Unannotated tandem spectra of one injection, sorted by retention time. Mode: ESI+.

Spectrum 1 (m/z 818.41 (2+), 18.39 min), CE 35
#1 455.21   4%
#2 472.21   9%
#3 571.25   5%
#4 642.32   3%
#5 665.87   14%
#6 673.54   3%
#7 680.02   55%
#8 687.67   6%
#9 722.03   3%
#10 722.68   11%
#11 727.61   3%
#12 736.50   67%
#13 744.52   13%
#14 777.30   7%
#15 778.12   49%
#16 786.61   100%
#17 800.95   14%
#18 801.75   3%
#19 808.42   5%
#20 994.47   8%
#21 1065.35   16%
#22 1136.43   5%
#23 1164.49   43%
#24 1165.59   21%
#25 1221.49   14%
#26 1222.45   7%
#27 1358.74   6%
#28 1359.66   4%

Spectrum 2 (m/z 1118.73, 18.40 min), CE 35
#1 527.97   96%
#2 638.27   53%
#3 662.07   63%
#4 1081.76   100%

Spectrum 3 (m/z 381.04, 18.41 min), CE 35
#1 312.05   37%
#2 312.97   100%

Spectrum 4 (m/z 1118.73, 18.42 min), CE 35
#1 487.56   100%
#2 665.48   24%
#3 667.31   61%
#4 818.43   15%
#5 1100.38   61%

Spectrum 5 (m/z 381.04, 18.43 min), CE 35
#1 312.00   32%
#2 313.03   100%

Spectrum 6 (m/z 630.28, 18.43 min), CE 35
#1 182.17   4%
#2 203.11   14%
#3 247.11   29%
#4 276.14   3%
#5 283.27   17%
#6 303.26   9%
#7 304.22   45%
#8 348.05   60%
#9 366.21   6%
#10 384.05   6%
#11 387.13   4%
#12 405.19   11%
#13 410.22   6%
#14 430.95   7%
#15 440.40   4%
#16 449.20   8%
#17 454.80   6%
#18 466.25   53%
#19 472.17   10%
#20 484.36   4%
#21 524.26   4%
#22 550.22   6%
#23 567.36   4%
#24 568.19   19%
#25 586.20   100%
#26 594.13   35%
#27 612.10   78%
#28 613.03   4%

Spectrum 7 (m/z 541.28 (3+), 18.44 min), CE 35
#1 491.35   12%
#2 497.86   5%
#3 509.66   9%
#4 525.61   5%
#5 626.25   2%
#6 679.78   5%
#7 736.48   100%

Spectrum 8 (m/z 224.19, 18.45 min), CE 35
#1 102.95   3%
#2 112.04   3%
#3 178.26   5%
#4 182.33   4%
#5 183.12   16%
#6 188.02   3%
#7 189.03   4%
#8 193.04   6%
#9 196.12   3%
#10 196.91   9%
#11 201.06   3%
#12 207.00   100%
#13 207.94   4%
#14 208.91   3%
#15 215.19   6%

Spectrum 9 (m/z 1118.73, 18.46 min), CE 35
#1 784.38   100%
#2 1074.68   72%

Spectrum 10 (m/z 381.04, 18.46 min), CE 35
#1 312.01   31%
#2 313.02   100%

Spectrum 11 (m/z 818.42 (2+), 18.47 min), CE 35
#1 308.16   4%
#2 472.21   8%
#3 571.31   6%
#4 642.24   4%
#5 665.79   11%
#6 666.42   11%
#7 679.80   29%
#8 680.41   17%
#9 681.32   3%
#10 688.04   8%
#11 722.58   14%
#12 736.50   59%
#13 744.45   11%
#14 769.14   5%
#15 777.78   34%
#16 778.42   18%
#17 786.59   100%
#18 800.67   10%
#19 801.34   11%
#20 808.34   8%
#21 994.39   12%
#22 1065.48   15%
#23 1066.63   4%
#24 1164.50   39%
#25 1165.64   16%
#26 1221.49   15%
#27 1222.51   6%
#28 1358.41   5%

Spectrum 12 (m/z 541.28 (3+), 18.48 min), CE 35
#1 491.31   11%
#2 497.71   3%
#3 509.60   7%
#4 525.72   5%
#5 582.70   2%
#6 680.03   4%
#7 736.53   100%
#8 737.42   3%

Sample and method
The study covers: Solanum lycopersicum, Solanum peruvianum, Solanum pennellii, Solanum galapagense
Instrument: LTQ-FT (Thermo Fisher Scientific)
Sample: cultivar: Furikoma; tissue: fruit; organism: Solanum lycopersicum
Study: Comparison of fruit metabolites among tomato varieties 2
